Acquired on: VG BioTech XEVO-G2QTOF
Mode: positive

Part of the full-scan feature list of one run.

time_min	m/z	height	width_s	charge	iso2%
0.09	142.963	2.2e2	2	-	-
0.09	156.963	1.7e2	6	-	-
0.11	163.935	2.1e2	3	-	-
0.11	145.956	1.2e2	3	-	-
0.11	156.968	1.1e2	2	-	-
0.11	154.968	1.1e2	2	-	-
0.12	117.935	2.2e2	7	-	-
0.12	164.942	1.2e2	2	-	-
0.13	97.968	1.9e2	2	-	-
0.13	107.952	1.1e2	2	-	-
0.14	146.936	1.4e2	1	-	-
0.14	163.941	2.9e2	5	-	-
0.14	153.129	1.2e2	3	-	-
0.15	139.960	2.2e2	2	-	-
0.15	149.930	1.1e2	9	-	-
0.16	161.970	1.2e2	4	-	-
0.16	159.965	2.4e2	1	-	-
0.16	97.965	1.1e2	4	-	-
0.17	107.949	1.8e2	3	-	-
0.20	184.984	2.0e2	5	-	-
0.20	117.932	1.6e2	4	-	-
0.20	187.961	1.1e2	5	-	-
0.21	145.952	1.1e2	4	-	-
0.21	142.120	1.1e2	3	-	-
0.21	258.883	1.4e2	2	-	-
0.21	171.995	1.3e2	3	-	-
0.22	182.989	2.4e2	3	-	-
0.22	145.928	1.9e2	2	-	-
0.22	158.003	1.2e2	2	-	-
0.23	131.970	1.7e2	2	-	-
0.23	154.966	1.4e2	7	-	-
0.25	96.963	1.2e2	2	-	-
0.26	96.960	1.7e2	10	-	-
0.27	182.982	3.0e2	9	-	-
0.27	159.960	1.7e2	2	-	-
0.28	159.972	1.9e2	2	-	-
0.28	158.001	1.3e2	2	-	-
0.28	142.955	1.4e2	3	-	-
0.28	199.985	1.2e2	3	-	-
0.30	117.933	1.7e2	5	-	-
0.30	96.960	1.7e2	2	-	-
0.30	147.929	1.6e2	1	-	-
0.30	145.954	1.3e2	2	-	-
0.31	107.947	1.1e2	4	-	-
0.31	146.939	1.5e2	2	-	-
0.32	118.944	2.6e2	3	-	-
0.32	97.969	2.0e2	4	-	-
0.32	156.965	1.4e2	4	-	-
0.35	143.958	3.4e2	12	-	-
0.35	171.990	1.3e2	3	-	-
0.37	139.960	1.8e2	3	-	-
0.38	118.940	2.4e2	4	-	-
0.38	149.935	1.1e2	7	-	-
0.38	163.940	2.8e2	9	-	-
0.38	107.950	1.8e2	6	-	-
0.38	158.001	1.4e2	3	-	-
0.39	146.936	1.2e2	2	-	-
0.39	147.928	1.4e2	2	-	-
0.40	182.961	1.9e2	3	-	-
0.40	112.952	1.1e2	2	-	-
0.41	184.986	2.3e2	2	-	-
0.41	128.957	1.4e2	2	-	-
0.41	149.929	1.1e2	3	-	-
0.41	131.929	1.1e2	2	-	-
0.42	117.933	1.9e2	3	-	-
0.42	145.954	1.1e2	2	-	-
0.43	147.932	1.1e2	7	-	-
0.43	171.993	1.6e2	7	-	-
0.44	146.935	1.3e2	2	-	-
0.44	140.996	1.2e2	3	-	-
0.47	159.973	1.2e2	3	-	-
0.50	97.966	1.7e2	2	-	-
0.52	139.961	2.0e2	4	-	-
0.53	163.943	2.8e2	2	-	-
0.53	118.943	1.7e2	5	-	-
0.54	142.960	2.3e2	4	-	-
0.54	117.938	1.6e2	2	-	-
0.55	158.005	1.2e2	2	-	-
0.56	131.967	1.2e2	5	-	-
0.56	146.936	1.2e2	2	-	-
0.57	118.941	3.2e2	1	-	-
0.59	159.959	1.8e2	2	-	-
0.59	149.935	1.2e2	1	-	-
0.60	97.970	1.8e2	3	-	-
0.61	117.932	1.9e2	4	-	-
0.61	145.932	1.5e2	1	-	-
0.61	149.930	1.2e2	4	-	-
0.61	159.965	2.0e2	4	-	-
0.61	145.929	1.7e2	2	-	-
0.61	145.952	1.2e2	4	-	-
0.62	153.128	1.4e2	3	-	-
0.62	96.961	1.9e2	3	-	-
0.63	147.928	1.1e2	7	-	-
0.65	142.961	1.9e2	3	-	-
0.65	97.968	1.7e2	5	-	-
0.66	182.982	2.8e2	5	-	-
0.66	159.972	1.8e2	3	-	-
0.66	139.963	1.6e2	8	-	-
0.66	163.934	1.2e2	1	-	-
0.66	156.967	1.6e2	4	-	-
0.67	107.952	1.4e2	3	-	-
0.68	117.934	1.8e2	3	-	-
0.68	145.929	1.6e2	2	-	-
0.69	107.949	1.4e2	2	-	-
0.69	223.064	1.4e2	2	-	-
0.69	147.933	1.2e2	1	-	-
0.70	244.949	1.9e2	4	-	-
0.71	94.547	1.7e2	6	-	-
0.72	106.998	1.3e2	4	-	-
0.74	337.972	3.7e2	3	-	-
0.74	83.039	2.1e2	4	-	-
0.76	146.162	2.8e2	8	-	-
0.76	95.042	1.4e2	5	-	-
0.87	88.040	3.0e2	6	-	-
0.87	131.036	1.2e2	6	-	-
0.89	81.034	1.5e2	8	-	-
0.93	69.033	3.6e2	7	-	-
0.94	166.084	3.5e2	7	-	-
0.94	115.044	3.1e2	6	-	-
0.94	228.051	2.9e2	5	-	-
0.94	109.025	2.9e2	4	-	-
0.94	486.024	2.4e2	4	-	-
0.94	140.991	2.2e2	6	-	-
0.94	233.986	1.5e2	8	-	-
0.96	157.020	3.2e2	6	-	-
0.96	490.168	3.1e2	5	-	-
0.96	495.029	3.1e2	6	-	-
0.96	306.003	2.5e2	6	-	-
0.96	95.049	2.3e2	4	-	-
0.96	558.075	2.2e2	5	-	-
0.96	161.048	2.0e2	5	-	-
0.96	113.022	1.6e2	9	-	-
0.96	102.092	1.5e2	8	-	-
0.96	592.002	1.3e2	6	-	-
0.96	205.118	1.3e2	4	-	-
0.97	171.029	2.8e2	4	-	-
0.97	605.012	1.8e2	4	-	-
0.97	133.050	1.8e2	8	-	-
0.97	139.044	1.5e2	10	-	-
0.97	331.953	1.3e2	4	-	-
0.99	101.024	2.5e2	5	-	-
0.99	348.054	1.8e2	7	-	-
0.99	186.072	1.8e2	8	-	-
0.99	186.108	1.5e2	7	-	-
1.01	219.969	1.9e2	5	-	-
1.01	517.009	1.7e2	11	-	-
1.03	275.996	3.2e2	4	-	-
1.03	229.978	2.0e2	4	-	-
1.03	463.064	1.4e2	5	-	-
1.05	141.958	2.3e2	4	-	-
1.05	172.103	2.2e2	3	-	-
1.06	202.954	2.9e2	4	-	-
1.06	286.913	3.7e2	6	-	-
1.06	175.024	2.5e2	9	-	-
1.06	145.047	1.5e2	1	-	-
1.07	285.912	2.1e2	5	-	-
1.07	160.096	1.6e2	4	-	-
1.07	127.040	2.6e2	3	-	-
1.07	157.025	1.9e2	8	-	-
1.07	284.133	1.8e2	1	-	-
1.08	286.918	3.3e2	5	-	-
1.08	393.984	1.6e2	5	-	-
1.08	324.019	1.4e2	3	-	-
1.08	144.977	1.4e2	2	-	-
1.08	138.053	1.2e2	2	-	-
1.09	177.041	2.9e2	3	-	-
1.09	101.024	2.4e2	4	-	-
1.09	229.971	1.8e2	3	-	-
1.10	101.022	2.0e2	10	-	-
1.10	291.020	2.0e2	4	-	-
1.10	71.013	2.2e2	2	-	-
1.10	113.964	1.7e2	11	-	-
1.10	396.035	1.4e2	2	-	-
1.10	278.985	1.3e2	2	-	-
1.10	203.956	1.2e2	3	-	-
1.11	259.961	2.2e2	2	-	-
1.11	150.076	2.1e2	2	-	-
1.11	159.943	1.7e2	6	-	-
1.11	113.959	1.5e2	2	-	-
1.11	186.114	1.5e2	1	-	-
1.11	147.932	1.2e2	2	-	-
1.11	150.061	1.1e2	2	-	-
1.11	160.055	1.9e2	3	-	-
1.11	298.097	1.7e2	2	-	-
1.11	265.020	1.3e2	3	-	-
1.11	145.050	1.3e2	4	-	-
1.12	310.092	3.5e2	3	-	-
1.12	275.975	2.4e2	2	-	-
1.12	177.956	2.2e2	4	-	-
1.12	135.026	1.6e2	2	-	-
1.12	114.971	1.4e2	2	-	-
1.12	284.140	1.2e2	2	-	-
1.12	159.946	2.2e2	3	-	-
1.13	158.963	1.8e2	3	-	-
1.13	153.128	1.5e2	4	-	-
1.13	140.993	1.4e2	4	-	-
1.13	229.975	2.6e2	3	-	-
1.13	128.952	1.9e2	3	-	-
1.13	139.038	1.3e2	2	-	-
1.14	172.097	2.4e2	3	-	-
1.14	278.976	1.6e2	2	-	-
1.14	89.026	1.6e2	1	-	-
1.14	207.050	1.2e2	2	-	-
1.15	216.965	1.3e2	2	-	-
1.15	277.033	2.5e2	2	-	-
1.15	133.033	1.7e2	2	-	-
1.15	206.957	1.4e2	7	-	-
1.15	150.055	2.8e2	4	-	-
1.15	143.035	2.5e2	4	-	-
1.15	230.993	2.5e2	2	-	-
1.15	139.002	1.4e2	2	-	-
1.16	230.984	3.0e2	1	-	-
1.16	161.044	1.4e2	2	-	-
1.16	381.092	1.2e2	2	-	-
1.16	130.961	2.6e2	3	-	-
1.16	131.032	2.0e2	5	-	-
1.16	172.090	1.3e2	2	-	-
1.17	277.943	1.7e2	3	-	-
1.17	285.905	2.8e2	1	-	-
1.17	128.949	2.8e2	13	-	-
1.17	131.035	2.0e2	1	-	-
1.17	130.052	1.7e2	3	-	-
1.17	143.957	1.2e2	4	-	-
1.17	381.073	2.0e2	4	-	-
1.17	143.028	1.4e2	3	-	-
1.18	162.022	3.0e2	2	-	-
1.18	157.023	2.8e2	3	-	-
1.18	72.080	2.8e2	3	-	-
1.18	363.965	1.6e2	3	-	-
1.19	150.978	1.3e2	3	-	-
1.21	174.076	2.6e2	4	-	-
1.21	171.027	1.3e2	7	-	-
1.21	136.061	1.2e2	3	-	-
1.21	349.953	1.2e2	3	-	-
1.22	187.000	1.4e2	5	-	-
1.22	256.081	3.5e2	2	-	-
1.22	210.926	1.2e2	8	-	-
1.23	263.010	2.9e2	3	-	-
1.23	148.056	2.1e2	6	-	-
1.23	379.964	1.4e2	3	-	-
1.23	113.964	1.6e2	6	-	-
1.24	172.100	1.5e2	3	-	-
1.24	263.949	3.4e2	2	-	-
1.24	130.966	3.4e2	7	-	-
1.24	343.918	1.5e2	2	-	-
1.24	344.921	1.5e2	2	-	-
1.24	451.995	1.1e2	3	-	-
1.24	203.956	1.1e2	3	-	-
1.25	284.127	1.4e2	5	-	-
1.25	161.042	1.1e2	3	-	-
1.26	205.946	1.7e2	4	-	-
1.26	143.033	2.5e2	6	-	-
1.26	343.913	1.7e2	7	-	-
1.26	127.035	1.1e2	9	-	-
1.27	101.023	2.0e2	4	-	-
1.28	277.038	3.6e2	3	-	-
1.28	128.108	2.8e2	6	-	-
1.28	160.096	2.4e2	2	-	-
1.28	127.039	1.6e2	6	-	-
1.29	158.013	1.5e2	9	-	-
1.29	113.960	1.3e2	5	-	-
1.29	232.988	1.2e2	9	-	-
1.30	409.015	1.1e2	13	-	-
1.30	212.014	1.1e2	10	-	-
1.32	215.018	2.7e2	10	-	-
1.32	152.051	1.2e2	8	-	-
1.32	220.119	1.1e2	7	-	-
1.36	346.044	1.6e2	7	-	-
1.36	381.075	1.2e2	6	-	-
1.36	104.049	1.2e2	9	-	-
1.36	287.952	1.1e2	7	-	-
1.36	142.127	1.1e2	6	-	-
1.37	435.977	1.9e2	8	-	-
1.37	181.045	1.6e2	7	-	-
1.39	251.068	2.6e2	4	-	-
1.39	509.051	1.6e2	5	-	-
1.40	290.083	1.3e2	7	-	-
1.41	137.060	1.2e2	8	-	-
1.41	131.027	1.2e2	10	-	-
1.41	284.132	1.1e2	6	-	-
1.43	277.032	2.9e2	18	-	-
1.43	287.982	2.6e2	8	-	-
1.43	190.110	2.4e2	8	-	-
1.43	198.148	2.0e2	7	-	-
1.43	683.925	1.2e2	9	-	-
1.45	440.969	1.4e2	10	-	-
1.48	187.983	1.8e2	6	-	-
1.48	242.983	1.6e2	13	-	-
1.48	287.969	1.5e2	9	-	-
1.48	442.981	1.5e2	11	-	-
1.50	407.034	3.6e2	9	-	-
1.50	193.033	3.6e2	8	-	-
1.50	215.013	3.5e2	9	-	-
1.50	140.003	3.4e2	6	-	-
1.50	188.985	1.9e2	6	-	-
1.50	210.063	1.3e2	8	-	-
1.51	68.996	2.8e2	7	-	-
1.51	120.064	1.1e2	8	-	-
1.53	144.102	2.6e2	10	-	-
1.54	212.009	3.2e2	8	2	-
1.54	123.056	1.8e2	6	-	-
1.54	143.035	1.4e2	9	-	-
1.56	294.198	1.1e2	5	-	-
1.58	309.098	1.2e2	3	-	-
1.59	428.042	1.7e2	4	-	-
1.59	166.088	1.2e2	3	-	-
1.62	242.066	1.3e2	4	-	-
1.62	147.033	3.2e2	4	-	-
1.62	172.056	1.5e2	5	-	-
1.62	135.947	1.2e2	1	-	-
1.63	291.951	3.2e2	2	-	-
1.63	144.067	1.1e2	1	-	-
1.63	228.965	1.5e2	5	-	-
1.63	149.930	1.2e2	1	-	-
1.63	114.055	2.2e2	2	-	-
1.64	201.954	2.2e2	4	-	-
1.64	230.985	1.1e2	3	-	-
1.64	165.059	1.5e2	2	-	-
1.65	143.959	1.9e2	7	-	-
1.65	438.988	1.1e2	2	-	-
1.66	135.945	1.2e2	2	-	-
1.66	147.029	2.3e2	1	-	-
1.66	263.957	2.2e2	5	-	-
1.66	184.986	1.2e2	2	-	-
1.67	335.931	1.9e2	3	-	-
1.67	127.037	1.2e2	3	-	-
1.67	344.096	1.1e2	2	-	-
1.67	113.963	2.0e2	2	-	-
1.67	110.007	1.4e2	1	-	-
1.67	438.980	1.3e2	1	-	-
1.68	182.989	1.1e2	1	-	-
1.68	179.047	1.1e2	3	-	-
1.68	242.984	1.1e2	1	-	-
1.68	147.037	1.2e2	1	-	-
1.69	201.957	1.8e2	1	-	-
1.69	159.967	1.4e2	2	-	-
1.70	335.942	2.8e2	2	-	-
1.70	98.985	1.8e2	2	-	-
1.70	142.119	1.2e2	3	-	-
1.70	184.983	1.1e2	2	-	-
1.70	151.034	1.2e2	1	-	-
1.71	153.126	1.5e2	1	-	-
1.71	189.038	1.4e2	3	-	-
1.71	156.965	1.1e2	2	-	-
1.71	393.979	1.2e2	1	-	-
1.71	127.037	1.5e2	1	-	-
1.71	201.957	1.3e2	8	-	-
1.71	343.913	1.1e2	1	-	-
1.72	381.085	1.2e2	2	-	-
1.72	144.065	1.1e2	1	-	-
1.73	251.138	2.2e2	1	-	-
1.73	184.983	1.4e2	2	-	-
1.73	230.990	2.6e2	2	-	-
1.73	319.982	2.1e2	2	-	-
1.74	186.114	1.4e2	2	-	-
1.74	123.043	2.0e2	1	-	-
1.74	149.930	1.5e2	1	-	-
1.74	287.976	1.4e2	1	-	-
1.74	261.940	1.4e2	2	-	-
1.75	130.969	2.3e2	2	-	-
1.75	166.059	1.4e2	5	-	-
1.75	309.094	1.3e2	3	-	-
1.75	85.028	1.2e2	1	-	-
1.75	166.076	1.8e2	3	-	-
1.75	113.036	1.1e2	5	-	-
1.76	241.154	3.4e2	7	-	-
1.76	221.090	2.1e2	1	-	-
1.76	147.045	2.0e2	3	-	-
1.76	289.971	1.8e2	3	-	-
1.76	73.029	1.1e2	3	-	-
1.76	213.979	1.8e2	5	-	-
1.76	201.989	1.2e2	3	-	-
1.76	242.060	1.1e2	5	-	-
1.77	189.953	1.5e2	5	-	-
1.77	141.952	1.4e2	5	-	-
1.77	242.982	1.3e2	4	-	-
1.80	148.060	1.8e2	3	-	-
1.80	110.017	1.1e2	4	-	-
1.81	241.149	2.1e2	5	-	-
1.81	142.122	1.5e2	5	-	-
1.81	406.205	1.2e2	2	-	-
1.81	156.964	1.2e2	4	-	-
1.81	139.098	1.1e2	4	-	-
1.82	182.986	2.0e2	6	-	-
1.82	111.020	1.7e2	4	-	-
1.82	122.066	1.7e2	7	-	-
1.82	103.039	1.2e2	5	-	-
1.83	157.017	1.4e2	4	-	-
1.83	96.963	1.1e2	4	-	-
1.83	169.975	1.9e2	2	-	-
1.83	111.007	1.7e2	5	-	-
1.83	186.951	1.3e2	2	-	-
1.84	202.949	3.4e2	3	-	-
1.84	110.020	2.0e2	2	-	-
1.84	318.121	1.1e2	4	-	-
1.84	147.031	1.1e2	5	-	-
1.85	269.109	2.8e2	3	-	-
1.85	166.084	2.4e2	3	-	-
1.85	153.129	1.3e2	7	-	-
1.86	157.009	1.7e2	2	-	-
